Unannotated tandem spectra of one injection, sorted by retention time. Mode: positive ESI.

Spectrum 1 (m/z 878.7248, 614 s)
309.2783 1.00, 310.2824 0.17, 311.2871 0.09, 376.9893 0.19, 433.0460 0.10, 489.1061 0.10, 507.1362 0.09, 563.1766 0.07, 619.2539 0.19, 875.5734 0.10, 875.6312 0.11, 875.7272 0.07, 876.6313 0.08, 878.7332 0.27

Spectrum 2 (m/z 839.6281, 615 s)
99.0802 0.25, 117.0924 0.77, 157.1209 0.46, 175.1331 1.00, 186.1239 0.29, 233.1730 0.58, 244.1666 0.24, 273.1913 0.24, 291.2149 0.44, 447.2963 0.26, 505.3359 0.30, 621.4124 0.31, 737.4932 0.28, 837.4600 0.53

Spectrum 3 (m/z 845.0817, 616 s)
117.0902 0.21, 175.1347 0.20, 186.1217 0.30, 215.1435 0.16, 233.1749 0.27, 244.1643 0.17, 389.2485 0.16, 447.2941 0.25, 505.3333 0.22, 563.3674 0.18, 621.4156 0.17, 679.4545 0.19, 842.6009 0.40, 845.0811 1.00

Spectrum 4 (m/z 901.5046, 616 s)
283.2612 0.24, 284.2678 0.24, 337.1035 0.05, 541.2534 0.05, 635.3381 0.04, 846.4762 0.05, 853.6061 0.05, 898.5851 0.04, 898.6451 0.10, 898.7377 0.09, 899.5774 0.06, 899.6454 0.05, 899.7429 0.06, 901.5053 1.00

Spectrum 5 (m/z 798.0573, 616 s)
117.0897 0.18, 158.1290 0.14, 175.1301 0.14, 203.1342 0.13, 233.1685 0.19, 323.2230 0.11, 349.2657 0.13, 618.5912 0.18, 781.6413 0.13, 794.5872 0.12, 794.6490 0.18, 795.5552 0.18, 795.6329 1.00, 798.0574 0.18

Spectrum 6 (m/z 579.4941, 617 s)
119.0852 0.08, 122.1033 0.08, 133.0986 0.09, 164.9226 0.08, 181.8949 0.07, 276.1681 0.07, 295.2245 0.09, 411.1349 0.09, 481.3939 0.08, 576.4331 0.11, 577.4048 0.14, 577.4368 0.29, 577.5274 0.07, 579.4866 1.00

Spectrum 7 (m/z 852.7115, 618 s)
177.1096 0.04, 283.2616 1.00, 284.2661 0.19, 852.7117 0.17

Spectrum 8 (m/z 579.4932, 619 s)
119.1090 0.05, 123.1194 0.12, 161.0542 0.05, 161.1329 0.07, 164.9211 0.08, 233.0347 0.06, 261.1022 0.05, 299.1656 0.06, 320.1890 0.09, 337.0977 0.07, 576.4050 0.07, 577.4417 0.07, 577.4939 0.09, 579.4953 1.00

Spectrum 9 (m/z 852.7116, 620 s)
227.2357 0.05, 283.2613 1.00, 284.2627 0.19, 852.7069 0.25

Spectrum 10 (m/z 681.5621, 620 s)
139.0732 0.05, 227.1246 0.07, 261.1025 0.05, 284.2622 0.09, 337.1052 0.35, 365.1340 0.59, 366.1430 0.20, 448.1540 0.09, 613.4370 0.06, 678.5294 0.06, 678.6017 0.15, 679.4949 0.09, 679.5369 0.13, 681.5626 1.00

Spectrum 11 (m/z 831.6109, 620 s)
159.1413 0.20, 175.1332 0.29, 233.1735 0.28, 291.2119 0.19, 309.2768 0.61, 337.1028 0.41, 365.1364 0.23, 389.2404 0.21, 505.3318 0.19, 517.3845 0.79, 518.3770 0.23, 542.3885 0.24, 679.4466 0.26, 829.6287 1.00

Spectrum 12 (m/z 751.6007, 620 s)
111.1149 0.06, 133.0882 0.07, 185.0756 0.07, 199.1438 0.07, 227.1240 0.09, 247.2419 0.06, 283.2592 0.46, 310.2799 0.06, 311.2946 0.20, 357.1945 0.06, 397.4054 0.07, 462.3056 0.06, 749.5356 0.07, 751.6012 1.00

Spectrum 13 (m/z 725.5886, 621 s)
93.0708 0.01, 117.0916 0.01, 239.0071 0.01, 283.2637 0.08, 284.2643 0.07, 285.2682 0.03, 413.3063 0.01, 505.3316 0.01, 583.4010 0.01, 679.4579 0.01, 721.5439 0.01, 722.6315 0.01, 723.5752 0.04, 725.5875 1.00

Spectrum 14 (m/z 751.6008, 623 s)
135.1259 0.05, 145.1000 0.05, 177.1152 0.05, 235.1312 0.06, 283.2632 0.23, 284.2621 0.06, 309.2760 0.08, 310.2793 0.06, 311.2922 0.31, 387.2816 0.06, 513.3677 0.05, 517.3948 0.12, 749.5978 0.09, 751.6062 1.00

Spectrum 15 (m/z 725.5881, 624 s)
133.0855 0.01, 283.2646 0.08, 284.2690 0.05, 285.2750 0.01, 286.2675 0.01, 309.2679 0.02, 387.2554 0.01, 397.3788 0.01, 411.3648 0.01, 722.5309 0.01, 723.4756 0.01, 723.5613 0.02, 723.6127 0.01, 725.5893 1.00

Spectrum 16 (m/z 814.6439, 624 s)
199.1653 0.04, 233.1752 0.05, 283.2599 0.10, 284.2660 0.09, 290.8858 0.04, 437.1479 0.05, 475.3764 0.06, 505.3932 0.05, 810.6092 0.05, 810.6978 0.04, 811.5815 0.04, 811.7005 0.05, 812.6805 0.04, 814.6456 1.00

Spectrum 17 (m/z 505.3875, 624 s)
107.0887 0.08, 151.1095 0.05, 153.1113 0.05, 156.0930 0.09, 187.0667 0.05, 223.1283 0.04, 229.1951 0.07, 279.2272 0.05, 290.2752 0.05, 359.2230 0.06, 392.3643 0.05, 463.5340 0.05, 485.3378 0.07, 505.3836 1.00

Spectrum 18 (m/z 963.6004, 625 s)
309.2729 0.02, 310.2814 0.02, 336.2522 0.02, 337.2754 0.10, 338.2772 0.09, 339.2804 0.04, 599.5007 0.03, 600.5011 0.06, 601.5026 0.03, 617.5186 0.02, 618.5202 0.03, 683.3563 0.03, 961.7052 0.02, 963.6012 1.00

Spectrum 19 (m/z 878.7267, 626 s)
117.0892 0.10, 175.1347 0.08, 177.1046 0.10, 183.1336 0.07, 226.9477 0.07, 309.2770 1.00, 310.2777 0.25, 483.3540 0.08, 844.5798 0.16, 845.0780 0.20, 845.5687 0.07, 874.7126 0.07, 875.6252 0.10, 878.7292 0.44

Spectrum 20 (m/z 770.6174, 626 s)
149.0616 0.03, 199.1686 0.10, 283.2650 0.08, 284.2658 0.10, 285.2669 0.04, 291.2149 0.04, 309.2233 0.03, 493.3601 0.03, 767.5524 0.04, 767.5981 0.04, 767.6755 0.07, 768.5004 0.03, 768.5475 0.07, 770.6185 1.00

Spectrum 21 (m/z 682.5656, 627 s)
283.2644 0.12, 293.2131 0.13, 300.2908 0.08, 321.1184 0.06, 337.0980 0.12, 365.1368 0.19, 366.1363 0.16, 401.2324 0.09, 615.4427 0.07, 665.5793 0.07, 679.4618 0.08, 679.5371 0.19, 680.4609 0.12, 682.5708 1.00

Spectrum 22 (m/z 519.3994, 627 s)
90.9726 0.07, 127.0729 0.07, 159.1149 0.09, 203.1884 0.11, 221.1129 0.09, 233.1120 0.23, 234.1291 0.08, 235.1294 1.00, 236.1264 0.11, 262.1519 0.08, 269.1223 0.08, 397.2345 0.08, 517.3795 0.07, 519.3940 0.40

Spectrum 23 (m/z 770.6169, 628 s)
124.0853 0.02, 177.1106 0.03, 184.0724 0.05, 275.1681 0.02, 283.2597 0.05, 284.2654 0.08, 285.2431 0.03, 293.2165 0.03, 337.1003 0.03, 447.2844 0.03, 485.2880 0.03, 768.5517 0.03, 768.6293 0.02, 770.6190 1.00

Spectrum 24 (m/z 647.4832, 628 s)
262.1473 0.07, 297.2712 0.28, 309.2778 0.17, 310.2807 0.26, 313.2740 0.09, 337.1017 0.25, 361.1948 0.07, 391.2452 0.17, 479.3729 0.07, 532.3985 0.09, 550.5472 0.08, 644.4478 0.08, 645.4658 0.30, 647.4847 1.00

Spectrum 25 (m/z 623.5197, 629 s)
130.0818 0.09, 138.0911 0.09, 165.0889 0.15, 175.1533 0.09, 191.1837 0.08, 227.1980 0.11, 228.1976 0.09, 297.2976 0.08, 343.1837 0.12, 525.4250 0.08, 620.4565 0.08, 621.4328 0.21, 621.5406 0.22, 623.5197 1.00

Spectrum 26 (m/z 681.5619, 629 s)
89.0601 0.01, 113.0579 0.01, 199.1635 0.03, 283.2632 0.06, 284.2664 0.05, 285.2650 0.03, 337.1003 0.07, 345.2034 0.01, 365.1368 0.13, 366.1353 0.02, 403.2509 0.01, 679.4392 0.02, 679.5381 0.03, 681.5616 1.00

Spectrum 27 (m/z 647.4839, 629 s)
135.1152 0.15, 261.1482 0.09, 283.2643 0.18, 297.2751 0.26, 309.2888 0.13, 313.2740 0.10, 321.2423 0.07, 335.1768 0.09, 337.1034 0.82, 361.2009 0.16, 391.2448 0.13, 644.4572 0.07, 645.4611 0.20, 647.4811 1.00

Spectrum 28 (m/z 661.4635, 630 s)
221.1472 0.07, 269.2481 0.11, 283.2671 0.13, 301.1758 0.07, 309.2889 0.07, 311.2922 0.09, 383.2405 0.07, 405.2316 0.14, 409.2971 0.12, 468.3714 0.06, 489.3459 0.14, 595.4675 0.09, 659.4539 0.09, 661.4639 1.00

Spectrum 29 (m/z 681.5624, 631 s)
151.1086 0.01, 199.1658 0.02, 200.1691 0.01, 283.2596 0.03, 284.2650 0.06, 337.1031 0.08, 338.1101 0.02, 365.1345 0.15, 366.1420 0.03, 375.2512 0.01, 678.4982 0.02, 678.5884 0.01, 679.5408 0.05, 681.5604 1.00

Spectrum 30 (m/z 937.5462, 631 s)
283.2635 0.05, 395.0235 0.08, 413.0314 0.03, 414.0344 0.03, 415.0387 0.02, 469.0885 0.02, 470.1008 0.02, 525.1625 0.02, 767.4114 0.02, 933.6824 0.02, 934.6573 0.02, 934.6898 0.02, 935.5302 0.31, 937.5463 1.00

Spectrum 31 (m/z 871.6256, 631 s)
117.0898 0.69, 157.1190 0.38, 175.1327 0.53, 186.1207 0.33, 233.1737 1.00, 244.1639 0.33, 291.2103 0.27, 367.2654 0.24, 563.3809 0.27, 674.5038 0.28, 679.4608 0.26, 795.5351 0.25, 869.1351 0.24, 871.6311 0.91

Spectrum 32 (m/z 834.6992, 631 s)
113.1336 0.06, 117.0894 0.09, 217.1821 0.04, 271.2571 0.07, 293.2085 0.05, 309.2781 1.00, 310.2828 0.25, 311.2920 0.07, 447.2749 0.05, 737.4905 0.05, 817.6791 0.05, 830.6168 0.08, 831.6342 0.05, 834.7026 0.22

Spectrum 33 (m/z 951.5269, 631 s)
297.2843 0.06, 331.2093 0.06, 444.3406 0.06, 550.2800 0.06, 577.2546 0.06, 653.3377 0.07, 754.4012 0.06, 782.5629 0.07, 887.5551 0.08, 948.6428 0.06, 949.5603 0.22, 949.6550 0.08, 949.7153 0.13, 951.5289 1.00

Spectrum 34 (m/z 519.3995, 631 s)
159.1205 0.06, 233.1151 0.05, 235.1277 1.00, 335.2098 0.04, 378.2480 0.05, 501.3729 0.06, 519.3962 0.12

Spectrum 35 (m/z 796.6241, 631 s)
139.1113 0.25, 227.1977 0.66, 228.2018 0.23, 255.2286 0.18, 256.2373 0.13, 262.2494 0.41, 310.2879 0.15, 311.2911 0.26, 312.2959 0.18, 337.0997 0.21, 793.5031 0.19, 794.5356 0.19, 794.6037 0.22, 796.6313 1.00

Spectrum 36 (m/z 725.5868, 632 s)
185.1579 0.01, 199.1685 0.03, 283.2613 0.11, 284.2653 0.08, 285.2665 0.05, 438.7892 0.01, 447.2917 0.02, 467.2833 0.01, 554.3679 0.01, 656.4831 0.01, 679.4581 0.01, 722.5630 0.01, 723.5713 0.02, 725.5862 1.00

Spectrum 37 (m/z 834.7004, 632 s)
278.2482 0.04, 309.2780 1.00, 310.2792 0.15, 311.2896 0.11, 315.2834 0.04, 353.2953 0.06, 549.4218 0.06, 830.5539 0.04, 831.6815 0.06, 832.6223 0.05, 834.7019 0.20

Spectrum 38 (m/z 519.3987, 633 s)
109.1008 0.04, 217.1171 0.06, 233.1144 0.21, 235.1289 1.00, 235.1707 0.04, 236.1292 0.05, 517.3835 0.08, 519.3984 0.21

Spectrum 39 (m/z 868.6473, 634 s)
101.0970 0.30, 117.0931 0.30, 157.1197 0.50, 175.1322 1.00, 186.1220 0.46, 215.1487 0.36, 233.1736 0.55, 273.1870 0.51, 291.2140 0.45, 299.7264 0.34, 302.2081 0.45, 563.3751 0.34, 866.7103 0.34, 868.6526 0.31

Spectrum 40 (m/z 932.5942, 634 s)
393.0093 0.16, 395.0247 1.00, 396.0223 0.17, 411.0144 0.14, 413.0345 0.84, 414.0386 0.12, 469.0960 0.62, 470.0992 0.17, 523.1379 0.16, 525.1595 0.61, 526.1611 0.21, 581.2236 0.23, 655.2976 0.18, 711.3587 0.17

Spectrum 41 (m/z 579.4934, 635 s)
109.1014 0.04, 121.0989 0.04, 133.0837 0.04, 166.9142 0.04, 183.1074 0.04, 215.1664 0.04, 227.1992 0.14, 321.1960 0.07, 453.3307 0.06, 498.3731 0.05, 506.3045 0.04, 576.4202 0.04, 577.4355 0.06, 579.4997 1.00

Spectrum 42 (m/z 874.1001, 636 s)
157.1220 0.17, 175.1319 0.19, 186.1217 0.23, 215.1438 0.17, 233.1729 0.15, 244.1648 0.13, 273.1846 0.14, 447.2908 0.14, 505.3337 0.15, 563.3713 0.16, 871.1232 0.27, 871.6244 0.48, 872.1303 0.21, 874.0987 1.00

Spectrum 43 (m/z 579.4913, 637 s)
135.1154 0.05, 151.0735 0.06, 174.1286 0.06, 179.0662 0.08, 185.1548 0.12, 227.2094 0.07, 241.2179 0.05, 262.2578 0.09, 319.1854 0.07, 327.1839 0.11, 387.2460 0.06, 576.4121 0.08, 577.4346 0.07, 579.4914 1.00

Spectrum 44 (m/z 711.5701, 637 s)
105.0732 0.07, 133.0839 0.07, 199.1638 0.08, 227.1995 0.67, 228.1970 0.09, 255.2407 0.13, 282.2775 0.07, 694.6562 0.07, 707.5117 0.06, 707.5638 0.13, 707.5973 0.08, 708.5739 0.37, 709.5908 0.39, 711.5723 1.00

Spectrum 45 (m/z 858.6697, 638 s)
117.0903 0.35, 175.1328 0.32, 203.1266 0.15, 227.1624 0.15, 233.1757 0.19, 234.1763 0.22, 284.2669 0.18, 519.3956 0.16, 854.6306 0.30, 855.6309 0.47, 855.7101 0.17, 856.6346 0.25, 856.6819 0.23, 858.6689 1.00

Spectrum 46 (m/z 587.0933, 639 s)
117.0904 0.30, 215.1459 0.37, 233.1730 0.61, 313.2022 0.40, 389.2492 0.68, 397.3503 0.40, 411.3652 0.31, 412.3637 0.41, 447.2934 0.82, 505.3325 0.63, 506.3336 0.35, 563.3672 0.59, 584.4456 0.38, 585.4434 1.00

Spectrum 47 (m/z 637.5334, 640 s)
159.1147 0.07, 197.0933 0.06, 199.1681 0.24, 211.0938 0.19, 284.2649 0.08, 325.1988 0.29, 327.2187 0.13, 337.1017 0.12, 383.2148 0.14, 617.4503 0.12, 618.4568 0.10, 635.4819 0.14, 635.5284 0.30, 637.5338 1.00

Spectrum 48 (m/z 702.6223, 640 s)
133.0891 0.05, 157.1198 0.05, 283.2607 0.27, 309.2762 1.00, 310.2828 0.22, 311.2962 0.28, 312.3023 0.12, 317.1693 0.05, 417.2194 0.05, 699.4927 0.09, 699.5479 0.09, 700.5035 0.07, 700.5598 0.07, 702.6165 0.05

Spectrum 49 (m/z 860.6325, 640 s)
117.0906 0.23, 157.1201 0.24, 175.1331 0.28, 176.1373 0.12, 186.1216 0.12, 233.1741 0.46, 291.2200 0.14, 438.7890 0.15, 679.4555 0.13, 856.5842 0.18, 857.6645 1.00, 858.5877 0.31, 858.6679 0.72, 859.0886 0.19

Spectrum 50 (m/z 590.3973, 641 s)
99.0807 0.13, 233.1689 0.20, 255.1567 0.11, 291.2149 0.13, 389.2473 0.36, 411.3673 0.11, 438.2873 0.11, 447.2916 0.39, 505.3344 0.16, 563.3768 0.15, 587.4058 0.11, 587.5505 0.29, 588.5520 0.36, 590.3928 1.00

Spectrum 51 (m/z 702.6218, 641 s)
147.1127 0.06, 163.1255 0.05, 283.2587 0.11, 309.2771 1.00, 310.2810 0.45, 311.2941 0.35, 319.1846 0.05, 365.1414 0.07, 418.2294 0.11, 419.2422 0.06, 617.4329 0.06, 699.5819 0.06, 700.4727 0.06, 702.6138 0.05

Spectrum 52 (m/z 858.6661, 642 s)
99.0829 0.18, 117.0916 0.17, 157.1224 0.32, 215.1419 0.21, 233.1761 0.41, 283.2614 0.17, 359.2158 0.20, 467.3026 0.18, 525.8798 0.18, 707.4628 0.17, 854.6420 0.20, 855.6406 0.79, 856.6284 0.26, 858.6656 1.00

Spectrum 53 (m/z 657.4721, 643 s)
264.2677 0.13, 300.2860 0.19, 309.2703 0.41, 311.2990 0.14, 399.2114 0.13, 401.2285 1.00, 402.2330 0.21, 501.3889 0.24, 654.4850 0.24, 654.5347 0.16, 654.5728 0.12, 654.9624 0.12, 655.4647 0.27, 657.4641 0.62

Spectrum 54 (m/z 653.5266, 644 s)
183.1024 0.06, 309.2777 0.11, 317.2061 0.06, 337.1047 1.00, 338.1077 0.24, 339.1075 0.08, 361.2436 0.08, 369.2556 0.05, 401.2252 0.13, 412.3670 0.05, 650.5308 0.07, 650.5644 0.06, 651.5168 0.18, 653.5321 0.46

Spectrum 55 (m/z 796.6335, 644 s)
220.1679 0.11, 247.1689 0.19, 287.7020 0.15, 309.2766 0.13, 311.2925 0.54, 312.2923 0.28, 600.5526 0.13, 657.4396 0.14, 657.5098 0.13, 792.6101 0.15, 793.4697 0.12, 793.5660 0.11, 794.5588 0.21, 796.6377 1.00

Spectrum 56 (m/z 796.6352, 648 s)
93.0699 0.07, 109.1082 0.07, 133.0963 0.07, 184.0762 0.10, 283.2621 0.10, 310.2811 0.13, 311.2805 0.13, 325.1988 0.08, 511.2766 0.07, 663.4766 0.13, 677.4756 0.07, 793.6847 0.10, 794.5737 0.19, 796.6335 1.00

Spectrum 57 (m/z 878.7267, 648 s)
177.1130 0.16, 309.2796 1.00, 310.2810 0.46, 313.2675 0.22, 337.1074 0.17, 523.4847 0.19, 566.4286 0.14, 874.0928 0.24, 874.6064 0.72, 875.1014 0.72, 875.5997 0.17, 875.7170 0.14, 876.6289 0.18, 878.7211 0.47

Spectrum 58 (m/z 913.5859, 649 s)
88.0524 0.08, 99.0803 0.11, 283.2640 0.16, 285.2385 0.13, 286.2444 0.12, 297.2803 0.09, 309.2805 0.08, 340.2827 0.08, 550.4955 0.08, 602.4359 0.08, 910.6487 0.13, 911.6022 0.08, 911.7316 0.16, 913.5849 1.00

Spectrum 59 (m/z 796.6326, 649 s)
262.2481 0.09, 270.1911 0.07, 295.1670 0.07, 309.2766 0.11, 310.2782 0.19, 311.2940 0.15, 333.1972 0.07, 336.2997 0.07, 442.3588 0.07, 793.5617 0.18, 793.9795 0.07, 794.5833 0.11, 794.6697 0.21, 796.6411 1.00

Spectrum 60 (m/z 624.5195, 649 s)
133.0832 0.24, 137.1353 0.29, 153.0946 0.31, 167.1135 0.35, 175.1034 0.24, 195.0984 0.48, 247.1671 0.24, 317.1668 1.00, 337.1046 0.25, 343.1930 0.25, 367.2552 0.33, 621.4966 0.30, 622.4690 0.30, 624.5286 0.60

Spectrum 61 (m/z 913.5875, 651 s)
133.0843 0.16, 149.1320 0.11, 283.2625 0.15, 297.2791 0.13, 309.2721 0.10, 321.2351 0.13, 550.4833 0.18, 855.6489 0.10, 909.7054 0.17, 910.6888 0.13, 910.7534 0.17, 911.6323 0.16, 911.6725 0.15, 913.5855 1.00

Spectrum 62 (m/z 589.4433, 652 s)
135.1141 0.08, 199.1664 0.08, 205.1241 0.05, 283.2610 0.07, 303.1945 0.16, 305.1696 1.00, 306.1738 0.14, 447.2870 0.06, 505.3358 0.06, 586.4451 0.05, 587.4234 0.06, 587.4756 0.07, 587.5464 0.12, 589.4373 0.19

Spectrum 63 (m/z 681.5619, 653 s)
199.1721 0.01, 283.2618 0.05, 284.2651 0.06, 285.2686 0.02, 337.1026 0.03, 338.1092 0.01, 341.2052 0.01, 365.1341 0.09, 366.1327 0.02, 367.1398 0.01, 401.2254 0.01, 429.2602 0.01, 679.5462 0.02, 681.5628 1.00

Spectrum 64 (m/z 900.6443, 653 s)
117.0898 0.29, 157.1211 0.42, 159.1372 0.35, 175.1329 0.78, 186.1223 0.43, 215.1409 0.29, 233.1731 0.57, 291.2156 0.30, 505.3374 0.29, 764.5589 0.24, 897.6669 0.36, 898.1619 0.27, 898.6652 0.31, 900.6459 1.00

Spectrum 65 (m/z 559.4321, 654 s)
275.1608 1.00, 276.1655 0.26, 303.1865 0.10, 559.4290 0.15

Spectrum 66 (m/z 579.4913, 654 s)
121.0624 0.08, 145.1004 0.11, 149.0938 0.10, 159.1196 0.08, 163.1146 0.07, 169.1029 0.06, 175.1140 0.07, 205.1256 0.07, 282.3174 0.06, 285.2273 0.06, 299.1635 0.27, 338.1313 0.06, 577.5276 0.06, 579.4943 1.00

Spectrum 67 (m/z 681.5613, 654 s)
111.0833 0.01, 147.1175 0.01, 283.2600 0.04, 284.2629 0.06, 285.2679 0.02, 337.1030 0.03, 338.1049 0.01, 365.1353 0.10, 366.1343 0.02, 399.2145 0.01, 679.5491 0.02, 681.5614 1.00

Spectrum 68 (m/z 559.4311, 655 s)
261.1440 0.05, 275.1604 1.00, 276.1625 0.14, 301.1815 0.04, 303.1893 0.04, 557.4097 0.04, 559.4308 0.14

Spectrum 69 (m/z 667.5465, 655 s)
209.1114 0.04, 283.2585 0.05, 365.1328 0.09, 366.1422 0.06, 383.2139 0.10, 385.2371 0.08, 411.2346 0.06, 528.4027 0.05, 629.4708 0.05, 663.5684 0.05, 664.5606 0.10, 665.4784 0.06, 665.5663 0.18, 667.5469 1.00

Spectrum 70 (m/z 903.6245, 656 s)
175.1324 0.48, 186.1242 0.63, 215.1430 0.45, 244.1631 0.59, 273.1855 0.47, 302.2041 0.33, 505.3321 0.32, 621.4182 0.35, 679.4636 0.39, 900.1436 0.97, 900.6438 0.83, 901.1476 0.60, 901.6340 0.50, 903.6240 1.00

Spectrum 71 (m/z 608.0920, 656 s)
115.0737 0.44, 157.1212 0.58, 175.1313 1.00, 233.1723 0.93, 319.1836 0.44, 331.2101 0.68, 389.2410 0.57, 447.2893 0.53, 448.2839 0.65, 505.3322 0.79, 604.4604 0.48, 605.4827 0.89, 606.4400 0.47, 606.4984 0.46

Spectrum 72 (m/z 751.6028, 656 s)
89.0579 0.04, 113.0805 0.03, 133.0851 0.05, 227.2002 0.07, 283.2604 0.07, 309.2764 0.07, 310.2765 0.07, 311.2541 0.03, 311.2892 0.18, 312.2945 0.07, 748.6282 0.04, 749.5289 0.06, 749.6026 0.04, 751.6024 1.00

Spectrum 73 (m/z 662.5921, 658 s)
135.0774 0.05, 255.2296 0.12, 283.2622 1.00, 284.2668 0.13, 309.2786 0.05, 310.2802 0.25, 311.2939 0.28, 375.2135 0.06, 403.2448 0.17, 404.2558 0.09, 659.4841 0.13, 660.4858 0.08, 660.5375 0.07, 662.5825 0.06

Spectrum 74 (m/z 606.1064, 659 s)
117.0907 0.44, 175.1311 0.25, 186.1225 0.18, 233.1756 0.20, 291.2155 0.25, 319.1860 0.58, 320.1929 0.17, 389.2418 0.17, 447.2949 0.30, 505.3332 0.24, 563.3751 0.21, 564.3788 0.16, 603.4559 1.00, 604.4592 0.47

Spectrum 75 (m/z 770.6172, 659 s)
175.1377 0.04, 187.1435 0.04, 190.1662 0.05, 191.1079 0.04, 247.1266 0.04, 283.2654 0.05, 447.2805 0.04, 459.2859 0.04, 766.5726 0.08, 767.5331 0.04, 767.5903 0.19, 768.5129 0.04, 768.6031 0.19, 770.6182 1.00

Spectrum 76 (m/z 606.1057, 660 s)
117.0905 0.38, 175.1316 0.36, 186.1203 0.23, 215.1413 0.18, 233.1770 0.27, 319.1884 0.87, 387.2298 0.13, 389.2487 0.28, 447.2945 0.41, 505.3336 0.33, 506.3459 0.14, 563.3734 0.31, 603.4583 1.00, 604.4608 0.34

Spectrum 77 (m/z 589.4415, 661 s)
109.0547 0.05, 217.1145 0.06, 283.2627 0.29, 284.2682 0.05, 305.1716 1.00, 306.1725 0.16, 325.2643 0.05, 333.1980 0.06, 587.4344 0.07, 587.5565 0.07, 589.4376 0.21

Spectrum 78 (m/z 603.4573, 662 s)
283.2620 0.04, 317.1700 0.19, 318.1750 0.05, 319.1853 1.00, 320.1906 0.23, 365.1356 0.04, 389.2426 0.06, 447.2910 0.06, 505.3350 0.08, 563.3727 0.06, 601.4413 0.11, 603.4579 0.25

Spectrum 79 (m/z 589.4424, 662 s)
119.0924 0.07, 144.0939 0.06, 159.1183 0.09, 199.1669 0.08, 283.2605 0.58, 303.1638 0.08, 305.1719 1.00, 306.1721 0.15, 311.1960 0.05, 385.2991 0.05, 586.4449 0.07, 587.4225 0.14, 587.5511 0.17, 589.4462 0.42

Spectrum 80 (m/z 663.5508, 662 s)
283.2639 0.37, 310.2742 0.11, 311.2906 0.13, 312.2921 0.06, 365.1440 0.09, 383.2194 0.07, 403.2435 0.07, 404.2446 0.08, 421.2650 0.08, 576.4536 0.06, 660.4908 0.10, 661.4786 0.12, 661.5411 0.08, 663.5485 1.00

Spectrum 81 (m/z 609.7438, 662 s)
117.0899 0.21, 175.1338 0.19, 186.1237 0.17, 233.1717 0.14, 389.2521 0.48, 409.2614 0.15, 438.2810 0.23, 447.2883 0.25, 448.2942 0.25, 505.3310 0.29, 563.3779 0.29, 607.4687 0.22, 607.5142 0.16, 609.7452 1.00

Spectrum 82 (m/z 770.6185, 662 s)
187.1488 0.06, 189.0860 0.06, 189.1653 0.06, 283.2649 0.06, 284.2643 0.10, 285.2698 0.09, 401.2336 0.06, 766.5723 0.07, 767.5336 0.10, 767.5980 0.31, 767.6780 0.05, 768.4772 0.05, 768.5963 0.36, 770.6176 1.00

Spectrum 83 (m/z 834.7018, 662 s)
158.9583 0.05, 283.2616 0.07, 309.2763 1.00, 310.2825 0.28, 327.2026 0.05, 353.3000 0.08, 540.4146 0.05, 629.4457 0.09, 674.4938 0.04, 764.5732 0.54, 765.5626 0.22, 766.5678 0.11, 831.6342 0.06, 832.5960 0.05

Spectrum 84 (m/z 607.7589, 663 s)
117.0903 0.49, 157.1190 0.34, 175.1320 0.89, 186.1229 0.40, 233.1754 0.36, 273.1845 0.30, 331.2067 0.30, 389.2488 0.39, 447.2921 1.00, 505.3336 0.65, 563.3796 0.56, 604.4641 0.36, 605.4754 0.31, 605.5140 0.33

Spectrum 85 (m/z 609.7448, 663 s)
117.0923 0.25, 233.1742 0.20, 273.1858 0.11, 331.2064 0.15, 371.2420 0.11, 389.2479 0.36, 409.2638 0.12, 447.2868 0.55, 467.3077 0.13, 505.3302 0.26, 563.3776 0.20, 607.4475 0.11, 607.4808 0.14, 609.7450 1.00

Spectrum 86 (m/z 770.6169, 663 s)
159.1275 0.05, 175.1335 0.06, 283.2629 0.09, 284.2586 0.13, 285.2665 0.04, 301.1792 0.05, 327.2555 0.04, 337.1034 0.06, 487.2993 0.10, 766.5704 0.05, 767.5951 0.35, 768.5357 0.07, 768.6066 0.31, 770.6167 1.00

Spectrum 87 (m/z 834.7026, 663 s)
309.2785 1.00, 310.2776 0.23, 371.2278 0.08, 435.3216 0.07, 549.4302 0.07, 629.4432 0.08, 652.6169 0.07, 679.4641 0.06, 764.5589 0.28, 765.5691 0.22, 767.5687 0.06, 831.6207 0.08, 832.6035 0.08, 834.7067 0.21

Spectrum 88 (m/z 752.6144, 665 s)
103.0816 0.04, 189.1730 0.04, 227.1996 0.69, 228.1995 0.07, 309.2764 0.06, 310.2877 0.06, 311.2862 0.08, 403.3136 0.05, 421.3159 0.04, 469.2686 0.04, 469.2901 0.06, 749.5188 0.04, 749.6092 0.05, 752.6102 1.00

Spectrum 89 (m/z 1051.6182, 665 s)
197.1595 0.07, 226.9541 0.05, 248.1362 0.05, 448.2502 0.05, 453.0326 0.12, 454.0373 0.07, 528.1107 0.06, 642.2413 0.06, 695.2642 0.07, 783.5425 0.08, 852.5102 0.05, 887.5910 0.06, 1049.6093 0.32, 1051.6188 1.00

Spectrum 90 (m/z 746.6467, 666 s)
262.2497 0.07, 263.2554 0.08, 309.2769 1.00, 310.2794 0.22, 311.2958 0.10, 743.5330 0.04, 743.5777 0.04, 746.6464 0.09

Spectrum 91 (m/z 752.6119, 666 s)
165.0882 0.05, 167.1055 0.05, 177.1056 0.05, 227.1981 0.80, 228.2027 0.18, 289.1797 0.05, 310.2835 0.07, 311.2905 0.13, 337.1075 0.07, 389.7673 0.06, 411.3562 0.09, 749.6064 0.06, 750.5648 0.10, 752.6085 1.00

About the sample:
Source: Homo sapiens
MS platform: maXis
Study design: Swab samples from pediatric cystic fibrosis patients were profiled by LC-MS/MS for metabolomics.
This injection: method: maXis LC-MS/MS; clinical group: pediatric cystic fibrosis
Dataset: Pediatric CF samples
Repository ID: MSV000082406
